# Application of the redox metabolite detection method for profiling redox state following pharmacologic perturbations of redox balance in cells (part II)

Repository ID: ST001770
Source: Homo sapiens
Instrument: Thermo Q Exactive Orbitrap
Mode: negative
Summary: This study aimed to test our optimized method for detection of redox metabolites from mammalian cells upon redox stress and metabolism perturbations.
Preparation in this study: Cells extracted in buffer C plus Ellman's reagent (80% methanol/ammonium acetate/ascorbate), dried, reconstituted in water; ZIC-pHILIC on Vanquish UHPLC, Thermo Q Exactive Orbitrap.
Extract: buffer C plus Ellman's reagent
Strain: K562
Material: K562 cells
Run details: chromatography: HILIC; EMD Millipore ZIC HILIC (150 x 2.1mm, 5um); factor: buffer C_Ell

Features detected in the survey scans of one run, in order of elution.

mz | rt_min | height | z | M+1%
87.045 | 5.44 | 2.1e5 | - | -
394.923 | 5.44 | 1.2e5 | - | -
496.888 | 5.44 | 7.7e4 | - | -
226.018 | 5.44 | 6.7e4 | - | -
275.001 | 5.46 | 6.4e4 | - | -
593.978 | 5.48 | 3.5e5 | - | -
566.110 | 5.48 | 2.7e5 | - | -
239.140 | 5.48 | 1.5e5 | - | -
253.218 | 5.48 | 1.4e5 | - | -
89.139 | 5.48 | 1.2e5 | - | -
228.001 | 5.48 | 1.2e5 | - | -
250.145 | 5.48 | 1.2e5 | - | -
311.995 | 5.48 | 1.1e5 | - | -
223.029 | 5.48 | 1.1e5 | - | -
551.042 | 5.50 | 6.0e4 | - | -
143.108 | 5.51 | 6.9e5 | - | -
311.169 | 5.51 | 5.0e5 | - | -
263.041 | 5.51 | 2.7e5 | - | -
257.089 | 5.51 | 1.8e5 | - | -
275.029 | 5.51 | 1.6e5 | - | -
93.035 | 5.51 | 1.3e5 | - | -
168.082 | 5.51 | 1.2e5 | - | -
400.950 | 5.51 | 9.9e4 | - | -
236.125 | 5.51 | 9.3e4 | - | -
230.982 | 5.51 | 9.2e4 | - | -
238.109 | 5.51 | 8.9e4 | - | -
450.924 | 5.51 | 5.5e4 | - | -
87.009 | 5.55 | 8.7e5 | - | -
293.176 | 5.55 | 3.7e5 | - | -
199.171 | 5.55 | 2.5e5 | - | -
116.929 | 5.55 | 1.7e5 | - | -
122.968 | 5.55 | 1.4e5 | - | -
168.013 | 5.55 | 1.3e5 | - | -
242.176 | 5.55 | 9.8e4 | - | -
322.687 | 5.55 | 9.6e4 | - | -
245.039 | 5.55 | 8.1e4 | - | -
596.063 | 5.55 | 7.9e4 | - | -
284.268 | 5.55 | 6.3e4 | - | -
288.930 | 5.55 | 5.6e4 | - | -
289.038 | 5.59 | 4.4e5 | - | -
598.082 | 5.59 | 3.4e5 | 1 | 24
171.139 | 5.59 | 3.3e5 | - | -
583.016 | 5.59 | 1.9e5 | - | -
620.066 | 5.59 | 1.6e5 | 1 | 14
297.153 | 5.59 | 1.6e5 | - | -
424.968 | 5.59 | 1.4e5 | - | -
428.933 | 5.59 | 1.2e5 | - | -
588.092 | 5.59 | 1.1e5 | - | -
336.328 | 5.59 | 1.1e5 | - | -
460.970 | 5.59 | 8.6e4 | - | -
288.918 | 5.59 | 8.2e4 | - | -
567.114 | 5.59 | 8.2e4 | - | -
363.024 | 5.59 | 6.7e4 | - | -
588.994 | 5.59 | 5.6e4 | - | -
89.015 | 5.62 | 4.4e5 | - | -
89.034 | 5.62 | 3.4e5 | - | -
85.030 | 5.62 | 3.2e5 | - | -
99.009 | 5.62 | 1.7e5 | - | -
342.599 | 5.62 | 1.4e5 | - | -
123.015 | 5.62 | 1.3e5 | - | -
319.598 | 5.62 | 1.2e5 | - | -
75.009 | 5.62 | 1.1e5 | - | -
394.924 | 5.62 | 1.0e5 | - | -
333.020 | 5.62 | 7.1e4 | - | -
472.914 | 5.62 | 5.9e4 | - | -
230.019 | 5.62 | 5.7e4 | - | -
339.201 | 5.66 | 3.1e5 | - | -
585.981 | 5.66 | 1.4e5 | - | -
124.994 | 5.66 | 1.2e5 | - | -
164.989 | 5.66 | 9.8e4 | - | -
289.030 | 5.66 | 9.7e4 | - | -
246.024 | 5.66 | 7.7e4 | - | -
460.331 | 5.66 | 6.2e4 | - | -
229.959 | 5.66 | 6.1e4 | - | -
89.030 | 5.69 | 3.2e5 | - | -
351.012 | 5.69 | 2.9e5 | - | -
89.036 | 5.69 | 2.6e5 | - | -
89.034 | 5.69 | 2.4e5 | - | -
288.041 | 5.69 | 1.7e5 | - | -
238.128 | 5.69 | 1.6e5 | - | -
343.968 | 5.69 | 1.5e5 | - | -
185.112 | 5.69 | 1.1e5 | - | -
292.192 | 5.69 | 8.9e4 | - | -
248.973 | 5.69 | 7.4e4 | - | -
379.098 | 5.69 | 6.5e4 | - | -
360.108 | 5.69 | 6.5e4 | - | -
298.157 | 5.69 | 5.5e4 | - | -
297.244 | 5.69 | 5.5e4 | - | -
293.998 | 5.69 | 5.5e4 | - | -
522.912 | 5.71 | 1.3e5 | - | -
294.180 | 5.71 | 8.9e4 | - | -
157.124 | 5.73 | 7.3e5 | - | -
89.029 | 5.73 | 5.8e5 | - | -
130.092 | 5.73 | 4.8e5 | - | -
130.082 | 5.73 | 3.9e5 | - | -
89.003 | 5.73 | 3.1e5 | - | -
456.940 | 5.73 | 3.0e5 | 1 | 11
89.016 | 5.73 | 2.1e5 | - | -
217.036 | 5.73 | 1.7e5 | - | -
459.328 | 5.73 | 1.5e5 | - | -
427.941 | 5.73 | 1.4e5 | - | -
418.943 | 5.73 | 9.8e4 | - | -
113.025 | 5.73 | 9.1e4 | - | -
394.759 | 5.73 | 6.7e4 | - | -
262.989 | 5.73 | 6.5e4 | - | -
289.102 | 5.73 | 6.4e4 | - | -
606.960 | 5.73 | 6.3e4 | - | -
378.971 | 5.73 | 6.2e4 | - | -
238.109 | 5.73 | 6.1e4 | - | -
395.942 | 5.73 | 5.9e4 | - | -
333.092 | 5.76 | 4.8e5 | - | -
132.092 | 5.76 | 3.2e5 | - | -
247.063 | 5.76 | 2.5e5 | - | -
417.951 | 5.76 | 1.9e5 | - | -
96.970 | 5.76 | 1.1e5 | - | -
265.148 | 5.76 | 1.1e5 | - | -
188.940 | 5.76 | 1.0e5 | - | -
193.008 | 5.76 | 9.7e4 | - | -
246.067 | 5.76 | 8.5e4 | - | -
379.016 | 5.76 | 6.4e4 | - | -
372.971 | 5.76 | 6.4e4 | - | -
352.971 | 5.76 | 6.3e4 | - | -
288.986 | 5.76 | 6.3e4 | - | -
288.053 | 5.76 | 6.3e4 | - | -
371.067 | 5.76 | 5.7e4 | - | -
276.044 | 5.76 | 5.4e4 | - | -
221.013 | 5.80 | 3.0e5 | - | -
131.085 | 5.80 | 2.9e5 | - | -
132.094 | 5.80 | 1.4e5 | - | -
205.160 | 5.80 | 1.2e5 | - | -
166.023 | 5.80 | 1.1e5 | - | -
130.049 | 5.80 | 1.0e5 | - | -
167.058 | 5.80 | 8.9e4 | - | -
102.056 | 5.80 | 8.9e4 | - | -
250.145 | 5.80 | 8.7e4 | - | -
426.968 | 5.80 | 7.2e4 | - | -
353.008 | 5.80 | 5.5e4 | - | -
130.093 | 5.84 | 4.4e5 | - | -
99.009 | 5.84 | 3.5e5 | - | -
146.046 | 5.84 | 3.1e5 | - | -
294.994 | 5.84 | 2.6e5 | - | -
125.047 | 5.84 | 1.7e5 | - | -
112.052 | 5.84 | 1.5e5 | - | -
395.000 | 5.84 | 1.3e5 | - | -
134.047 | 5.84 | 1.2e5 | - | -
151.040 | 5.84 | 1.1e5 | - | -
229.083 | 5.84 | 1.1e5 | - | -
179.989 | 5.84 | 1.0e5 | - | -
340.204 | 5.84 | 8.4e4 | - | -
154.088 | 5.84 | 8.1e4 | - | -
187.098 | 5.84 | 8.0e4 | - | -
242.176 | 5.84 | 7.9e4 | - | -
336.327 | 5.84 | 7.9e4 | - | -
226.084 | 5.84 | 6.7e4 | - | -
334.095 | 5.84 | 6.5e4 | - | -
157.051 | 5.84 | 5.6e4 | - | -
229.959 | 5.84 | 5.5e4 | - | -
237.125 | 5.86 | 8.3e5 | - | -
421.227 | 5.86 | 5.3e5 | 1 | 23
480.073 | 5.86 | 1.1e5 | 1 | 36
165.077 | 5.87 | 5.7e5 | - | -
188.046 | 5.87 | 5.1e5 | - | -
116.072 | 5.87 | 4.5e5 | - | -
118.005 | 5.87 | 2.5e5 | - | -
263.094 | 5.87 | 2.3e5 | - | -
178.072 | 5.87 | 2.3e5 | - | -
458.903 | 5.87 | 2.1e5 | 1 | 16
349.059 | 5.87 | 1.7e5 | - | -
297.883 | 5.87 | 1.3e5 | - | -
115.040 | 5.87 | 1.3e5 | - | -
115.021 | 5.87 | 9.1e4 | - | -
168.082 | 5.87 | 8.8e4 | - | -
304.104 | 5.87 | 7.2e4 | - | -
309.102 | 5.87 | 7.2e4 | - | -
262.098 | 5.87 | 6.5e4 | - | -
145.051 | 5.87 | 6.3e4 | - | -
261.062 | 5.87 | 6.3e4 | - | -
365.091 | 5.91 | 1.6e5 | - | -
236.125 | 5.91 | 8.6e4 | - | -
221.105 | 5.91 | 7.9e4 | - | -
199.991 | 5.91 | 6.9e4 | - | -
122.025 | 5.91 | 6.1e4 | - | -
147.030 | 5.94 | 6.5e5 | - | -
144.030 | 5.94 | 1.1e5 | - | -
88.004 | 5.94 | 9.1e4 | - | -
144.111 | 5.94 | 8.9e4 | - | -
72.993 | 5.94 | 6.3e4 | - | -
140.035 | 5.94 | 5.6e4 | - | -
89.022 | 5.98 | 2.8e5 | - | -
265.057 | 5.98 | 8.0e4 | - | -
235.040 | 5.98 | 6.3e4 | - | -
221.155 | 5.98 | 5.7e4 | - | -
219.078 | 5.98 | 5.6e4 | - | -
95.980 | 5.98 | 5.6e4 | - | -
226.997 | 6.02 | 7.0e5 | 1 | 8
112.988 | 6.02 | 5.1e5 | - | -
517.212 | 6.02 | 7.6e4 | - | -
188.036 | 6.02 | 6.7e4 | - | -
174.077 | 6.02 | 6.6e4 | - | -
411.142 | 6.02 | 5.7e4 | - | -
